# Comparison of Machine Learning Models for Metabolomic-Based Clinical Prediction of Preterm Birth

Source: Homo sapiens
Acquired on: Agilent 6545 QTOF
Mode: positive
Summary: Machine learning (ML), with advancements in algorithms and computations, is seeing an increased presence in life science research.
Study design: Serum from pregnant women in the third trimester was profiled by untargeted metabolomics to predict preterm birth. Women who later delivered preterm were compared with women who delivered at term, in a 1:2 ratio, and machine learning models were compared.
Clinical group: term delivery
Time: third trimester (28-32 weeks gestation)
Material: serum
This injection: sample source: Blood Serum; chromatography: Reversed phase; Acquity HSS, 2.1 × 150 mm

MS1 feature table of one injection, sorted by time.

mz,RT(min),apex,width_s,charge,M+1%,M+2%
121.534,3.96,6.5e2,3,-,-,-
345.176,3.96,6.2e2,3,-,-,-
163.038,3.97,2.5e3,3,-,-,-
211.057,3.97,1.7e3,4,-,-,-
170.081,3.97,1.7e3,3,-,-,-
342.106,3.97,9.1e2,3,-,-,-
203.029,3.97,6.7e2,5,-,-,-
257.098,3.97,1.8e3,9,-,-,-
320.124,3.97,1.6e3,3,-,-,-
214.045,3.97,6.7e2,4,-,-,-
589.319,3.98,3.7e3,16,1,27,-
183.101,3.98,4.0e3,7,-,-,-
548.292,3.98,6.5e2,9,-,-,-
654.346,3.99,2.4e3,7,1,31,-
183.063,3.99,2.2e3,4,-,-,-
543.278,3.99,1.8e3,11,-,-,-
499.251,3.99,1.3e3,4,1,27,-
229.141,3.99,7.4e2,3,-,-,-
686.371,3.99,6.9e2,10,-,-,-
388.219,3.99,2.5e3,4,1,21,-
764.430,3.99,2.3e3,6,-,-,-
360.193,3.99,8.3e2,3,-,-,-
631.329,3.99,7.4e2,13,-,-,-
218.138,3.99,6.5e2,4,-,-,-
167.032,3.99,6.3e2,3,-,-,-
189.013,4.00,2.2e3,3,-,-,-
151.073,4.00,1.5e3,3,-,-,-
559.308,4.00,3.2e3,16,1,26,-
444.245,4.00,7.1e2,24,-,-,-
427.230,4.00,6.2e2,9,-,-,-
657.364,4.01,3.5e3,14,-,-,-
603.333,4.01,6.9e2,9,-,-,-
570.324,4.01,6.7e2,8,-,-,-
305.147,4.02,1.3e3,4,-,-,-
204.159,4.02,1.2e3,7,-,-,-
557.293,4.02,9.1e2,23,1,38,-
158.118,4.02,8.3e2,8,-,-,-
290.158,4.02,8.0e2,6,-,-,-
265.104,4.02,7.9e2,10,-,-,-
263.051,4.02,6.4e2,3,-,-,-
255.119,4.02,2.2e3,11,-,-,-
97.065,4.02,1.0e3,8,-,-,-
226.105,4.02,9.5e2,7,-,-,-
198.110,4.02,8.1e2,7,-,-,-
216.195,4.02,6.8e2,4,-,-,-
386.203,4.03,2.0e3,14,-,-,-
728.382,4.03,1.8e3,9,1,38,-
363.161,4.03,1.2e3,3,-,-,-
307.161,4.03,9.7e2,4,-,-,-
223.152,4.03,6.2e2,3,-,-,-
700.387,4.04,4.0e3,14,1,30,7
253.104,4.04,3.4e3,4,1,14,-
658.366,4.04,6.6e2,15,-,-,-
542.300,4.04,2.3e3,19,-,-,-
196.058,4.04,2.2e3,3,-,-,-
667.377,4.04,1.9e3,8,-,-,-
251.088,4.04,1.0e3,4,-,-,-
189.050,4.05,2.6e3,3,-,-,-
112.533,4.05,9.6e2,3,-,-,-
213.073,4.05,1.9e3,4,-,-,-
183.033,4.05,9.5e2,4,-,-,-
265.152,4.06,7.1e2,5,-,-,-
174.112,4.06,6.7e2,4,-,-,-
463.289,4.07,1.0e3,9,1,25,-
293.184,4.07,1.3e3,3,1,25,-
524.282,4.08,2.2e3,8,1,27,-
100.075,4.08,2.1e3,9,-,-,-
185.078,4.08,2.7e3,9,-,-,-
165.048,4.08,1.8e3,4,-,-,-
155.107,4.08,7.9e2,4,-,-,-
211.057,4.09,4.1e3,3,1,8,-
275.079,4.09,1.2e3,6,-,-,-
366.237,4.09,4.4e3,3,-,-,-
308.688,4.09,9.2e2,13,-,-,-
95.086,4.09,8.1e2,14,-,-,-
753.448,4.09,7.2e2,2,-,-,-
331.135,4.09,6.3e2,4,-,-,-
115.040,4.10,1.1e3,4,-,-,-
147.030,4.10,8.8e2,52,-,-,-
414.199,4.10,7.6e2,4,-,-,-
219.098,4.10,6.6e2,3,-,-,-
335.658,4.10,6.5e2,5,-,-,-
127.039,4.10,1.0e3,4,-,-,-
235.069,4.10,6.4e2,5,-,-,-
160.037,4.10,6.2e2,3,-,-,-
640.360,4.11,3.0e3,14,1,20,-
441.245,4.11,2.0e3,6,-,-,-
616.368,4.11,1.5e3,11,1,38,-
442.241,4.11,6.7e2,5,-,-,-
317.205,4.11,2.1e3,3,1,23,-
113.023,4.11,8.7e2,4,-,-,-
316.686,4.11,6.8e2,4,-,-,-
594.324,4.12,2.9e3,14,1,32,-
255.083,4.13,2.0e3,4,-,-,-
612.334,4.13,1.2e3,18,-,-,-
632.363,4.13,9.1e2,5,1,31,-
177.050,4.13,8.1e2,4,-,-,-
211.143,4.13,7.2e2,4,-,-,-
260.165,4.13,7.1e2,4,-,-,-
121.101,4.13,6.1e2,3,-,-,-
127.055,4.13,1.2e3,4,-,-,-
227.125,4.14,9.5e2,7,-,-,-
153.090,4.14,7.1e2,10,-,-,-
161.560,4.14,6.1e2,4,-,-,-
202.084,4.14,9.2e2,3,-,-,-
177.100,4.14,6.4e2,3,-,-,-
251.124,4.15,2.5e3,3,1,15,-
203.138,4.15,1.9e3,4,-,-,-
95.049,4.15,9.2e2,4,-,-,-
186.068,4.15,9.0e2,3,-,-,-
307.161,4.15,8.1e2,7,-,-,-
472.241,4.15,7.5e2,7,-,-,-
163.073,4.15,4.3e3,3,1,10,-
141.091,4.15,1.5e3,3,-,-,-
398.203,4.15,7.6e2,11,-,-,-
263.138,4.15,7.2e2,4,-,-,-
201.109,4.16,1.4e3,4,-,-,-
245.185,4.16,3.2e3,3,1,13,-
189.050,4.16,2.1e3,4,-,-,-
183.033,4.16,1.0e3,3,-,-,-
112.533,4.16,9.1e2,4,-,-,-
99.080,4.16,7.0e2,5,-,-,-
127.074,4.17,1.3e3,12,-,-,-
205.084,4.17,1.1e3,4,-,-,-
172.549,4.17,6.9e2,4,-,-,-
753.449,4.18,2.1e3,2,1,42,-
221.128,4.18,2.0e3,3,-,-,-
152.036,4.18,1.3e3,3,-,-,-
305.147,4.18,8.8e2,3,-,-,-
149.023,4.18,8.2e2,5,-,-,-
309.081,4.18,7.9e2,3,-,-,-
742.398,4.18,6.1e2,21,-,-,-
207.106,4.18,1.4e3,2,-,-,-
253.153,4.18,8.0e2,3,-,-,-
202.596,4.18,7.8e2,4,-,-,-
626.350,4.19,4.1e3,20,1,31,7
105.033,4.19,2.2e3,3,-,-,-
839.450,4.19,1.2e3,19,1,47,-
509.272,4.19,1.1e3,18,1,37,-
223.060,4.19,9.0e2,4,-,-,-
224.029,4.19,6.3e2,4,-,-,-
160.133,4.19,2.5e3,4,-,-,-
180.065,4.19,2.0e3,3,-,-,-
202.047,4.19,9.8e2,3,-,-,-
218.063,4.19,7.1e2,3,-,-,-
811.455,4.20,3.8e3,13,-,-,-
539.269,4.20,2.9e3,4,2,54,-
165.052,4.20,1.9e3,3,-,-,-
207.100,4.20,1.5e3,3,-,-,-
114.128,4.20,9.7e2,3,-,-,-
125.059,4.20,8.9e2,4,-,-,-
135.080,4.20,8.3e2,3,-,-,-
364.723,4.20,6.8e2,13,-,-,-
333.147,4.20,2.8e3,4,1,18,-
654.363,4.20,1.0e3,9,-,-,-
197.115,4.21,2.9e3,5,1,13,-
291.167,4.21,1.2e3,6,-,-,-
227.149,4.21,9.9e2,3,-,-,-
242.084,4.21,6.0e2,9,-,-,-
193.143,4.22,2.5e3,6,-,-,-
364.221,4.22,1.4e3,13,-,-,-
136.562,4.22,7.6e2,6,-,-,-
116.550,4.22,7.0e2,5,-,-,-
278.098,4.23,1.2e3,6,-,-,-
407.187,4.23,9.3e2,3,-,-,-
714.402,4.23,7.9e2,15,1,41,-
222.148,4.23,6.0e2,4,-,-,-
123.080,4.23,2.6e3,4,1,11,-
148.562,4.23,1.6e3,3,-,-,-
670.376,4.24,3.2e3,16,1,35,-
235.094,4.24,3.1e3,5,1,12,-
614.780,4.24,2.3e3,3,2,59,-
812.458,4.24,1.6e3,15,-,-,-
778.445,4.24,1.2e3,13,-,-,-
301.095,4.24,1.1e3,3,-,-,-
287.142,4.24,1.1e3,6,-,-,-
362.240,4.24,1.0e3,4,-,-,-
610.319,4.24,9.2e2,6,1,40,-
311.885,4.24,9.1e2,3,-,-,-
727.436,4.24,8.5e2,13,-,-,-
538.299,4.24,6.3e2,15,-,-,-
402.862,4.24,9.8e2,3,3,68,-
513.302,4.24,8.9e2,3,1,35,-
622.763,4.24,8.4e2,4,2,66,-
797.439,4.24,6.4e2,20,1,50,-
415.511,4.25,2.1e3,3,3,70,-
294.085,4.25,1.3e3,5,-,-,-
217.098,4.25,1.2e3,3,-,-,-
116.106,4.25,8.8e2,3,-,-,-
230.107,4.25,7.2e2,6,-,-,-
659.360,4.25,7.0e2,6,-,-,-
312.137,4.25,6.8e2,3,-,-,-
111.080,4.25,6.5e2,5,-,-,-
625.771,4.25,6.1e2,3,-,-,-
217.130,4.26,3.3e3,6,-,-,-
207.063,4.26,1.8e3,16,-,-,-
361.151,4.26,1.7e3,5,1,22,-
129.090,4.26,1.3e3,3,-,-,-
951.520,4.26,7.8e2,6,-,-,-
353.489,4.26,7.3e2,3,3,62,-
497.272,4.26,2.3e3,20,-,-,-
765.416,4.26,2.0e3,17,-,-,-
668.362,4.26,1.3e3,13,-,-,-
253.140,4.26,1.2e3,4,-,-,-
450.880,4.26,9.4e2,3,3,82,-
555.312,4.26,9.0e2,19,-,-,-
723.402,4.27,1.5e3,13,-,-,-
463.529,4.27,1.3e3,4,3,84,-
686.806,4.27,1.2e3,3,2,82,-
175.073,4.27,9.7e2,4,-,-,-
347.899,4.27,8.3e2,3,-,-,-
705.392,4.28,2.4e3,12,1,39,-
635.351,4.28,2.1e3,7,1,40,-
950.518,4.28,1.1e3,14,-,-,-
434.518,4.28,9.7e2,3,3,71,-
889.513,4.28,9.7e2,11,-,-,-
162.127,4.28,6.4e2,5,-,-,-
643.291,4.28,9.5e2,3,2,66,-
766.417,4.28,7.4e2,18,-,-,-
169.086,4.29,2.3e3,6,-,-,-
768.848,4.29,1.0e3,3,2,66,-
179.154,4.29,7.2e2,4,-,-,-
326.141,4.29,6.3e2,4,-,-,-
571.308,4.29,6.2e2,15,-,-,-
177.051,4.29,2.5e3,4,-,-,-
269.098,4.29,1.1e3,4,-,-,-
752.432,4.29,7.2e2,13,-,-,-
208.094,4.30,2.1e3,3,-,-,-
273.130,4.30,1.8e3,4,-,-,-
194.115,4.30,9.7e2,4,-,-,-
109.064,4.30,7.4e2,5,-,-,-
712.387,4.30,6.2e2,16,-,-,-
135.080,4.30,2.0e3,3,-,-,-
152.070,4.30,9.7e2,3,-,-,-
737.419,4.31,3.4e3,20,1,36,-
372.219,4.31,9.1e2,8,-,-,-
254.174,4.31,7.1e2,3,-,-,-
363.197,4.31,4.2e3,3,-,-,-
234.109,4.31,2.6e3,3,1,14,-
267.120,4.31,2.3e3,7,1,20,-
319.167,4.31,8.3e2,5,-,-,-
432.278,4.31,7.8e2,3,-,-,-
441.738,4.31,7.3e2,9,2,49,-
224.127,4.31,7.3e2,4,-,-,-
552.314,4.32,2.1e3,5,-,-,-
271.114,4.32,1.5e3,5,-,-,-
139.075,4.32,8.9e2,6,-,-,-
134.060,4.32,6.5e2,3,-,-,-
574.356,4.32,7.5e2,5,-,-,-
275.144,4.33,1.8e3,11,-,-,-
202.180,4.33,1.3e3,4,-,-,-
782.447,4.33,1.2e3,16,-,-,-
456.250,4.33,7.7e2,5,-,-,-
876.485,4.34,1.9e3,14,-,-,-
156.102,4.34,1.1e3,5,-,-,-
254.135,4.34,1.0e3,4,-,-,-
400.219,4.34,1.6e3,13,-,-,-
376.655,4.35,4.1e3,4,2,34,-
922.523,4.35,3.2e3,7,-,-,-
376.906,4.35,3.1e3,4,-,-,-
214.105,4.35,2.2e3,3,-,-,-
755.311,4.35,2.0e3,3,2,68,-
386.203,4.35,1.3e3,3,-,-,-
507.195,4.35,8.4e2,3,3,69,-
211.132,4.35,7.6e2,5,-,-,-
752.303,4.35,2.5e3,4,2,74,-
496.548,4.35,1.0e3,4,3,78,-
763.293,4.35,8.4e2,4,2,73,-
136.075,4.35,7.3e2,7,-,-,-
766.301,4.35,6.7e2,3,2,96,-
263.149,4.35,6.7e2,3,-,-,-
154.086,4.36,3.4e3,3,-,-,-
179.067,4.36,1.2e3,6,-,-,-
779.433,4.36,1.1e3,19,1,44,-
420.257,4.36,8.6e2,13,-,-,-
825.469,4.36,8.5e2,17,-,-,-
877.486,4.36,7.9e2,14,-,-,-
99.080,4.36,7.7e2,4,-,-,-
273.094,4.36,7.1e2,4,-,-,-
167.067,4.36,6.2e2,5,-,-,-
247.141,4.36,6.2e2,4,-,-,-
781.444,4.36,3.3e3,15,-,-,-
923.526,4.36,1.4e3,13,-,-,-
183.033,4.36,7.0e2,4,-,-,-
112.533,4.36,6.8e2,5,-,-,-
114.091,4.37,1.6e3,4,-,-,-
189.050,4.37,8.5e2,4,-,-,-
430.747,4.37,8.3e2,13,2,47,-
816.460,4.37,1.4e3,14,1,42,-
120.055,4.37,1.3e3,3,-,-,-
834.471,4.37,1.0e3,16,-,-,-
513.267,4.37,6.7e2,13,-,-,-
427.753,4.38,8.5e2,10,-,-,-
213.110,4.39,4.9e3,4,-,-,-
253.104,4.39,4.8e3,7,1,13,-
419.756,4.39,1.5e3,12,-,-,-
620.340,4.39,9.5e2,16,-,-,-
583.310,4.39,8.2e2,9,-,-,-
217.098,4.39,7.6e2,4,-,-,-
248.125,4.39,6.4e2,3,-,-,-
166.122,4.39,2.9e3,3,1,11,-
721.388,4.39,7.6e2,7,1,49,-
624.336,4.39,6.2e2,9,1,44,-
209.078,4.40,4.3e3,6,1,9,-
303.140,4.40,2.6e3,7,-,-,-
293.083,4.40,1.8e3,3,-,-,-
161.057,4.40,9.9e2,3,-,-,-
173.107,4.40,7.2e2,4,-,-,-
451.213,4.40,6.6e2,4,-,-,-
237.068,4.40,6.6e2,3,-,-,-
235.070,4.41,1.5e3,3,-,-,-
478.308,4.41,1.0e3,9,-,-,-
377.175,4.41,8.4e2,4,-,-,-
303.166,4.41,9.4e2,15,-,-,-
284.146,4.42,1.5e3,3,-,-,-
361.182,4.42,6.7e2,3,-,-,-
739.329,4.42,3.0e3,3,2,76,-
183.101,4.42,1.6e3,5,-,-,-
609.789,4.42,1.2e3,3,2,68,-
252.066,4.42,8.4e2,3,-,-,-
505.870,4.42,8.3e2,4,3,83,-
477.305,4.43,4.9e3,9,-,-,-
666.380,4.43,8.5e2,21,-,-,-
111.116,4.43,8.0e2,3,-,-,-
615.846,4.43,7.2e2,8,-,-,-
991.570,4.43,6.1e2,13,-,-,-
663.382,4.44,1.2e3,9,-,-,-
172.133,4.44,8.0e2,4,-,-,-
649.368,4.44,6.3e2,10,-,-,-
255.119,4.45,1.6e3,8,-,-,-
506.779,4.45,6.6e2,10,-,-,-
746.418,4.45,1.6e3,9,1,49,-
497.773,4.45,8.2e2,9,-,-,-
195.063,4.45,6.2e2,9,-,-,-
191.067,4.46,4.4e3,3,1,8,-
893.515,4.46,9.2e2,23,-,-,-
506.276,4.46,1.1e3,13,-,-,-
486.280,4.46,1.0e3,11,-,-,-
253.153,4.46,7.3e2,2,-,-,-
242.149,4.46,6.7e2,3,-,-,-
989.565,4.47,4.9e3,13,1,49,-
257.135,4.47,2.0e3,10,-,-,-
875.504,4.47,1.9e3,16,-,-,-
209.115,4.47,1.9e3,4,-,-,-
987.559,4.47,9.3e2,25,-,-,-
433.279,4.47,6.4e2,4,-,-,-
505.272,4.47,6.2e2,21,2,65,-
258.131,4.47,1.3e3,10,-,-,-
251.088,4.47,8.6e2,4,-,-,-
476.299,4.47,8.3e2,2,-,-,-
567.318,4.47,6.9e2,6,2,52,-
207.098,4.48,2.2e3,8,-,-,-
456.263,4.48,1.4e3,5,-,-,-
217.106,4.48,8.6e2,4,-,-,-
927.528,4.48,7.6e2,14,-,-,-
475.290,4.48,1.6e3,13,2,55,-
483.287,4.48,9.1e2,8,2,56,-
285.129,4.48,9.0e2,9,-,-,-
254.174,4.48,7.9e2,5,-,-,-
494.274,4.48,6.5e2,12,2,55,-
553.308,4.49,1.2e3,14,-,-,-
155.106,4.49,8.1e2,4,-,-,-
240.179,4.50,3.8e3,3,1,11,-
407.223,4.50,2.1e3,4,1,18,-
223.154,4.50,1.7e3,3,-,-,-
874.503,4.50,4.4e3,13,-,-,-
179.067,4.50,2.7e3,5,-,-,-
185.128,4.50,2.4e3,3,1,12,-
892.512,4.50,2.0e3,17,-,-,-
849.489,4.50,1.1e3,22,-,-,-
175.074,4.51,1.4e3,4,-,-,-
194.115,4.51,1.4e3,4,-,-,-
511.287,4.51,1.4e3,15,-,-,-
344.193,4.51,1.2e3,4,-,-,-
848.487,4.52,2.2e3,22,-,-,-
562.313,4.52,8.2e2,12,-,-,-
890.502,4.52,7.6e2,23,-,-,-
694.380,4.52,6.2e2,11,-,-,-
197.115,4.53,2.2e3,4,-,-,-
774.449,4.53,6.9e2,16,-,-,-
186.112,4.53,6.2e2,4,-,-,-
731.408,4.53,8.9e2,15,1,56,-
191.029,4.53,8.0e2,3,-,-,-
608.340,4.54,2.1e3,20,2,47,-
552.806,4.54,1.6e3,11,1,33,-
530.824,4.54,1.4e3,11,-,-,-
542.315,4.54,8.0e2,9,-,-,-
560.805,4.54,7.7e2,10,2,69,-
777.448,4.54,6.7e2,26,-,-,-
566.329,4.55,4.4e3,11,-,-,-
617.345,4.55,1.4e3,14,1,31,-
857.487,4.55,1.0e3,9,1,54,-
229.105,4.55,4.5e3,5,1,13,-
123.044,4.55,8.7e2,3,-,-,-
153.090,4.55,7.1e2,15,-,-,-
561.811,4.56,1.3e3,11,1,26,-
531.325,4.56,9.1e2,10,-,-,-
289.159,4.56,7.1e2,3,-,-,-
260.154,4.56,2.3e3,10,-,-,-
170.118,4.56,2.0e3,3,-,-,-
